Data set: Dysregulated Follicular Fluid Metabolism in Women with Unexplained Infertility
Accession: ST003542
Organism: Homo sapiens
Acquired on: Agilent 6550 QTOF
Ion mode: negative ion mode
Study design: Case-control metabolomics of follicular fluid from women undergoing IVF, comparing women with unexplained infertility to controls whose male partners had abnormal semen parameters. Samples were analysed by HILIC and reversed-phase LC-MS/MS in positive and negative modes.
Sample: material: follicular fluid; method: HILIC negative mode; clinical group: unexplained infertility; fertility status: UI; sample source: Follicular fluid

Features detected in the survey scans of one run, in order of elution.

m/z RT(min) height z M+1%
135.902 3.91 4.8e2 - -
148.863 3.91 4.6e2 - -
168.948 3.91 2.9e2 - -
247.093 3.93 1.3e3 - -
113.023 3.93 3.8e2 - -
203.843 3.93 3.7e2 - -
238.092 3.94 7.6e2 - -
148.950 3.94 4.6e2 - -
173.105 3.98 3.9e2 - -
150.946 3.98 3.3e2 - -
137.025 3.98 2.6e2 - -
186.872 3.99 5.5e2 - -
218.816 3.99 4.3e2 - -
149.044 4.01 8.9e2 - -
170.987 4.05 5.0e2 - -
210.950 4.07 8.4e2 - -
163.002 4.07 6.2e2 - -
264.991 4.07 5.2e2 - -
312.059 4.07 5.0e2 - -
230.985 4.07 3.9e2 - -
447.062 4.07 3.1e2 - -
198.923 4.11 1.1e3 - -
169.899 4.11 6.5e2 - -
192.988 4.11 6.0e2 - -
248.976 4.11 5.6e2 - -
122.024 4.11 3.9e2 - -
230.115 4.15 1.2e3 - -
375.020 4.15 1.0e3 - -
258.995 4.15 9.1e2 - -
147.066 4.15 5.9e2 - -
344.989 4.15 3.6e2 - -
354.044 4.18 1.4e3 - -
402.080 4.18 8.8e2 - -
278.075 4.18 8.3e2 - -
188.911 4.18 7.7e2 - -
127.051 4.18 7.0e2 - -
348.028 4.18 5.3e2 - -
356.043 4.18 4.0e2 - -
571.196 4.18 3.9e2 - -
178.920 4.22 1.3e3 - -
119.914 4.22 1.0e3 - -
194.094 4.22 6.2e2 - -
212.103 4.26 8.3e2 - -
244.964 4.26 7.3e2 - -
180.918 4.26 6.1e2 - -
264.013 4.26 5.6e2 - -
343.982 4.26 5.0e2 - -
332.999 4.26 4.4e2 - -
120.899 4.26 4.3e2 - -
168.988 4.26 3.5e2 - -
364.993 4.27 9.9e2 - -
217.007 4.27 9.6e2 - -
242.966 4.27 9.4e2 - -
101.924 4.27 3.0e2 - -
237.000 4.30 9.2e2 - -
247.031 4.30 9.2e2 - -
243.967 4.30 6.8e2 - -
135.028 4.30 4.9e2 - -
116.906 4.30 4.8e2 - -
366.996 4.30 4.0e2 - -
267.942 4.30 3.2e2 - -
200.922 4.32 6.3e2 - -
190.910 4.32 5.8e2 - -
331.000 4.32 5.3e2 - -
245.093 4.32 4.8e2 - -
229.971 4.32 4.5e2 - -
413.649 4.32 3.7e2 - -
419.046 4.35 1.3e3 - -
114.024 4.35 1.3e3 - -
436.156 4.35 1.0e3 - -
186.914 4.35 7.8e2 - -
116.995 4.35 6.4e2 - -
322.997 4.35 6.3e2 - -
152.955 4.35 4.6e2 - -
260.993 4.35 4.0e2 - -
172.976 4.37 9.0e2 - -
133.049 4.37 8.1e2 - -
180.917 4.37 6.2e2 - -
411.652 4.37 4.8e2 - -
280.984 4.37 3.5e2 - -
208.983 4.41 9.8e2 - -
211.033 4.44 6.0e2 - -
113.035 4.44 4.6e2 - -
256.982 4.44 4.5e2 - -
137.025 4.44 4.0e2 - -
129.004 4.44 3.1e2 - -
228.988 4.46 5.2e2 - -
155.951 4.46 4.7e2 - -
188.999 4.46 3.9e2 - -
344.996 4.46 3.3e2 - -
142.992 4.46 3.2e2 - -
233.077 4.48 8.6e2 - -
298.980 4.48 4.0e2 - -
171.040 4.51 9.8e2 - -
162.948 4.51 5.7e2 - -
176.998 4.52 6.6e2 - -
132.995 4.52 5.4e2 - -
163.003 4.54 5.8e2 - -
152.995 4.54 4.2e2 - -
255.059 4.54 4.1e2 - -
318.981 4.54 3.9e2 - -
122.023 4.54 2.7e2 - -
178.993 4.56 6.9e2 - -
127.003 4.56 5.7e2 - -
196.986 4.56 3.2e2 - -
115.039 4.59 7.3e2 - -
114.989 4.63 4.2e2 - -
130.990 4.63 3.0e2 - -
260.089 4.65 8.6e2 - -
353.003 4.65 4.7e2 - -
193.051 4.66 3.8e2 - -
188.998 4.66 3.7e2 - -
181.897 4.66 3.2e2 - -
161.856 4.68 8.1e2 - -
154.900 4.68 6.8e2 - -
118.050 4.68 4.9e2 - -
184.875 4.68 4.4e2 - -
220.814 4.68 3.9e2 - -
338.988 4.68 3.8e2 - -
317.100 4.68 3.8e2 - -
292.985 4.70 5.6e2 - -
228.991 4.70 5.5e2 - -
116.928 4.70 4.1e2 - -
216.990 4.70 3.3e2 - -
156.896 4.71 5.9e2 - -
246.997 4.71 5.5e2 - -
170.988 4.71 5.3e2 - -
249.867 4.71 4.0e2 - -
161.843 4.73 8.2e2 - -
173.027 4.73 6.1e2 - -
145.062 4.73 6.1e2 - -
256.822 4.73 3.7e2 - -
120.899 4.73 3.6e2 - -
159.102 4.77 1.2e3 - -
200.060 4.77 8.4e2 - -
222.998 4.77 5.7e2 - -
318.984 4.77 3.9e2 - -
129.034 4.80 6.9e2 - -
146.938 4.80 4.2e2 - -
247.045 4.80 3.9e2 - -
161.949 4.80 3.7e2 - -
270.986 4.80 3.2e2 - -
204.986 4.80 3.1e2 - -
171.022 4.82 9.0e2 - -
229.901 4.82 8.1e2 - -
280.986 4.82 5.0e2 - -
230.987 4.82 4.0e2 - -
183.914 4.82 3.8e2 - -
215.070 4.84 1.2e3 - -
227.903 4.84 1.1e3 - -
155.870 4.84 6.8e2 - -
232.996 4.84 6.6e2 - -
154.897 4.84 6.3e2 - -
143.865 4.84 4.3e2 - -
192.989 4.84 4.3e2 - -
119.914 4.84 3.9e2 - -
160.995 4.85 6.6e2 - -
207.931 4.85 6.2e2 - -
116.994 4.85 5.7e2 - -
268.983 4.85 4.4e2 - -
104.043 4.87 1.2e3 - -
300.995 4.87 4.8e2 - -
382.997 4.87 2.9e2 - -
253.010 4.89 6.9e2 - -
264.990 4.89 5.6e2 - -
182.987 4.89 4.0e2 - -
186.874 4.90 5.4e2 - -
180.974 4.90 4.9e2 - -
320.997 4.90 4.6e2 - -
167.019 4.92 1.0e3 - -
277.087 4.92 7.5e2 - -
170.987 4.92 5.4e2 - -
144.869 4.92 4.1e2 - -
177.040 4.92 3.9e2 - -
111.009 4.92 3.3e2 - -
242.987 4.96 5.1e2 - -
318.980 4.99 3.8e2 - -
176.044 5.01 4.7e2 - -
248.976 5.03 6.7e2 - -
338.989 5.04 3.9e2 - -
205.839 5.06 8.0e2 - -
209.062 5.06 6.0e2 - -
169.834 5.06 5.6e2 - -
263.852 5.06 5.2e2 - -
146.867 5.06 3.7e2 - -
166.923 5.08 6.9e2 - -
220.816 5.08 3.3e2 - -
181.837 5.09 8.7e2 - -
154.899 5.09 5.3e2 - -
119.033 5.11 8.6e2 - -
207.834 5.11 7.9e2 - -
282.981 5.11 3.2e2 - -
191.055 5.13 1.2e3 - -
248.973 5.13 5.4e2 - -
113.024 5.13 4.4e2 - -
258.819 5.16 6.5e2 - -
146.983 5.16 4.3e2 - -
176.998 5.16 3.6e2 - -
261.812 5.18 4.4e2 - -
265.848 5.20 6.0e2 - -
165.837 5.20 2.7e2 - -
256.819 5.21 5.9e2 - -
180.974 5.21 3.4e2 - -
176.043 5.23 5.0e2 - -
116.928 5.23 4.6e2 - -
146.940 5.23 3.7e2 - -
255.233 5.25 7.6e2 - -
192.986 5.25 6.5e2 - -
253.826 5.26 5.0e2 - -
317.100 5.26 2.5e2 - -
215.886 5.28 5.3e2 - -
302.988 5.28 3.9e2 - -
114.987 5.28 3.9e2 - -
115.038 5.30 6.5e2 - -
220.814 5.30 6.0e2 - -
182.987 5.30 4.2e2 - -
177.092 5.30 3.7e2 - -
320.996 5.30 3.5e2 - -
371.907 5.30 3.4e2 - -
163.001 5.31 6.8e2 - -
318.984 5.31 3.4e2 - -
264.991 5.33 5.9e2 - -
202.802 5.33 5.4e2 - -
205.007 5.33 4.1e2 - -
169.834 5.37 7.0e2 - -
171.019 5.37 5.2e2 - -
374.989 5.37 3.2e2 - -
132.995 5.38 8.1e2 - -
141.868 5.38 6.7e2 - -
241.919 5.38 5.3e2 - -
171.045 5.38 4.1e2 - -
154.991 5.38 3.0e2 - -
218.987 5.40 5.9e2 - -
307.890 5.40 4.4e2 - -
296.997 5.40 4.4e2 - -
243.068 5.40 3.1e2 - -
155.871 5.42 6.5e2 - -
228.992 5.42 4.2e2 - -
146.988 5.42 3.8e2 - -
274.999 5.42 3.1e2 - -
203.009 5.43 9.0e2 - -
130.964 5.43 5.9e2 - -
230.988 5.43 4.6e2 - -
243.917 5.43 3.6e2 - -
298.981 5.43 3.4e2 - -
291.008 5.43 3.3e2 - -
188.997 5.45 3.4e2 - -
178.978 5.47 1.2e3 - -
213.038 5.50 7.6e2 - -
207.931 5.50 5.3e2 - -
218.817 5.50 3.1e2 - -
158.978 5.52 1.3e3 - -
289.073 5.52 5.7e2 - -
192.989 5.53 8.6e2 - -
280.985 5.53 5.2e2 - -
154.900 5.53 3.8e2 - -
146.938 5.53 3.1e2 - -
256.987 5.57 3.7e2 - -
318.983 5.59 4.6e2 - -
279.052 5.59 3.5e2 - -
232.985 5.59 3.1e2 - -
130.966 5.64 9.1e2 - -
121.029 5.64 5.3e2 - -
145.930 5.64 4.3e2 - -
294.083 5.66 5.7e2 - -
114.988 5.66 4.5e2 - -
246.999 5.66 3.8e2 - -
229.883 5.66 3.7e2 - -
256.819 5.67 4.1e2 - -
119.034 5.69 7.8e2 - -
261.812 5.69 3.6e2 - -
278.986 5.69 3.2e2 - -
242.987 5.71 5.1e2 - -
155.873 5.72 6.1e2 - -
137.026 5.72 3.6e2 - -
220.844 5.76 8.2e2 - -
146.961 5.76 5.1e2 - -
220.147 5.76 4.0e2 - -
105.019 5.78 8.3e2 - -
244.986 5.78 3.2e2 - -
176.997 5.79 3.4e2 - -
166.994 5.81 3.2e2 - -
123.009 5.83 3.5e2 - -
253.826 5.84 5.4e2 - -
111.008 5.84 3.9e2 - -
180.989 5.86 3.8e2 - -
340.993 5.86 2.7e2 - -
162.019 5.88 7.3e2 - -
300.992 5.88 4.5e2 - -
168.986 5.88 3.6e2 - -
583.256 5.89 4.5e2 - -
314.988 5.89 3.4e2 - -
208.986 5.89 3.3e2 - -
242.983 5.91 5.3e2 - -
166.924 5.91 4.9e2 - -
173.081 5.91 4.6e2 - -
115.040 5.95 4.4e2 - -
247.040 5.95 4.2e2 - -
293.175 5.96 9.1e2 - -
178.977 5.98 9.2e2 - -
143.107 5.98 7.5e2 - -
177.844 5.98 7.1e2 - -
266.991 5.98 4.8e2 - -
216.991 5.98 3.7e2 - -
236.105 6.00 5.3e2 - -
261.810 6.00 5.3e2 - -
207.836 6.01 8.4e2 - -
146.960 6.01 3.8e2 - -
265.848 6.03 7.7e2 - -
170.988 6.03 7.0e2 - -
246.999 6.03 4.3e2 - -
259.001 6.03 3.9e2 - -
373.903 6.03 3.6e2 - -
155.873 6.05 6.3e2 - -
611.143 6.05 6.0e2 - -
222.839 6.05 5.0e2 - -
114.989 6.05 4.9e2 - -
335.929 6.05 2.8e2 - -
137.026 6.06 5.9e2 - -
230.986 6.06 4.9e2 - -
130.050 6.08 9.8e2 - -
178.978 6.08 8.6e2 - -
318.984 6.08 5.1e2 - -
121.029 6.08 4.8e2 - -
220.147 6.08 3.9e2 - -
338.991 6.10 4.8e2 - -
116.927 6.10 4.1e2 - -
248.970 6.11 6.7e2 - -
276.991 6.11 4.5e2 - -
228.989 6.15 5.0e2 - -
266.986 6.15 3.6e2 - -
205.839 6.16 9.1e2 - -
176.998 6.16 4.5e2 - -
171.018 6.16 4.3e2 - -
283.264 6.18 7.5e2 - -
162.984 6.18 4.9e2 - -
242.987 6.20 7.1e2 - -
116.034 6.20 5.0e2 - -
358.994 6.20 4.0e2 - -
213.887 6.20 3.6e2 - -
132.030 6.21 4.6e2 - -
261.813 6.25 6.3e2 - -
165.041 6.25 5.5e2 - -
220.147 6.25 3.8e2 - -
236.994 6.25 3.8e2 - -
186.998 6.25 3.2e2 - -
166.924 6.27 3.7e2 - -
338.996 6.27 3.7e2 - -
121.029 6.35 5.5e2 - -
204.991 6.35 4.6e2 - -
254.988 6.35 4.2e2 - -
256.986 6.35 4.1e2 - -
203.799 6.37 1.4e3 - -
369.060 6.39 6.2e2 - -
207.104 6.39 4.3e2 - -
180.971 6.40 6.2e2 - -
370.056 6.40 6.1e2 - -
176.045 6.40 3.8e2 - -
298.978 6.40 2.9e2 - -
374.995 6.40 2.7e2 - -
198.955 6.40 2.5e2 - -
146.045 6.44 1.1e3 - -
230.987 6.44 5.3e2 - -
163.001 6.44 5.3e2 - -
127.002 6.44 4.2e2 - -
317.100 6.44 3.3e2 - -
217.849 6.46 1.0e3 - -
390.040 6.46 5.0e2 - -
155.870 6.46 4.9e2 - -
118.993 6.46 3.5e2 - -
132.995 6.47 9.3e2 - -
256.822 6.47 8.8e2 - -
318.984 6.47 5.1e2 - -
167.835 6.47 4.7e2 - -
125.024 6.47 4.3e2 - -
224.998 6.47 2.9e2 - -
301.824 6.47 2.3e2 - -
264.990 6.51 6.2e2 - -
283.260 6.51 6.0e2 - -
113.024 6.51 5.3e2 - -
128.997 6.51 4.8e2 - -
296.993 6.51 3.3e2 - -
260.817 6.55 4.3e2 - -
177.000 6.55 3.3e2 - -
161.843 6.57 1.2e3 - -
251.092 6.57 7.8e2 - -
159.861 6.57 6.2e2 - -
310.174 6.57 4.6e2 - -
338.989 6.57 4.2e2 - -
266.988 6.57 4.0e2 - -
220.844 6.59 1.1e3 - -
220.984 6.59 5.1e2 - -
374.988 6.59 3.1e2 - -
180.988 6.60 7.3e2 - -
335.929 6.60 3.3e2 - -
354.999 6.60 3.1e2 - -
655.276 6.64 1.2e3 - -
263.852 6.64 7.9e2 - -
187.133 6.64 6.9e2 - -
155.872 6.66 5.8e2 - -
